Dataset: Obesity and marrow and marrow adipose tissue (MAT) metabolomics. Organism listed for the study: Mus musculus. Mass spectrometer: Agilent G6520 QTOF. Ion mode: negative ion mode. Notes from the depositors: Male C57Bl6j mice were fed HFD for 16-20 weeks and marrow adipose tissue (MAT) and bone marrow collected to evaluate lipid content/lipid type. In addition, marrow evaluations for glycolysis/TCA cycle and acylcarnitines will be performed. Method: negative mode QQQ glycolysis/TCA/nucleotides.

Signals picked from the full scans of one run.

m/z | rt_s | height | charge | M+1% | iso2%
259.922 | 97 | 3.8e2 | - | - | -
341.032 | 98 | 8.2e2 | - | - | -
253.022 | 98 | 8.2e2 | - | - | -
403.000 | 98 | 7.1e2 | - | - | -
289.911 | 98 | 6.9e2 | - | - | -
316.066 | 98 | 6.9e2 | - | - | -
261.058 | 98 | 6.7e2 | - | - | -
372.135 | 98 | 5.7e2 | - | - | -
304.063 | 98 | 5.3e2 | - | - | -
346.878 | 98 | 5.3e2 | - | - | -
689.352 | 98 | 4.1e2 | - | - | -
791.359 | 98 | 4.0e2 | - | - | -
130.086 | 98 | 3.7e2 | - | - | -
330.088 | 98 | 3.7e2 | - | - | -
675.338 | 98 | 3.6e2 | - | - | -
474.248 | 99 | 7.5e2 | - | - | -
276.051 | 99 | 6.5e2 | - | - | -
460.234 | 99 | 6.0e2 | - | - | -
311.903 | 99 | 5.8e2 | - | - | -
334.142 | 99 | 4.9e2 | - | - | -
333.112 | 99 | 3.6e2 | - | - | -
635.359 | 100 | 8.0e2 | - | - | -
366.887 | 100 | 7.6e2 | - | - | -
446.236 | 100 | 7.3e2 | - | - | -
174.956 | 100 | 6.3e2 | - | - | -
390.134 | 100 | 5.6e2 | - | - | -
198.956 | 100 | 4.7e2 | - | - | -
420.225 | 100 | 4.4e2 | - | - | -
294.890 | 100 | 4.4e2 | - | - | -
666.331 | 100 | 3.8e2 | - | - | -
372.140 | 101 | 6.6e2 | - | - | -
407.277 | 101 | 6.3e2 | - | - | -
419.212 | 101 | 5.5e2 | - | - | -
532.297 | 101 | 5.3e2 | - | - | -
418.231 | 101 | 5.0e2 | - | - | -
685.317 | 102 | 7.8e2 | - | - | -
173.958 | 102 | 6.1e2 | - | - | -
449.288 | 102 | 5.4e2 | - | - | -
194.908 | 102 | 5.1e2 | - | - | -
132.868 | 102 | 5.0e2 | - | - | -
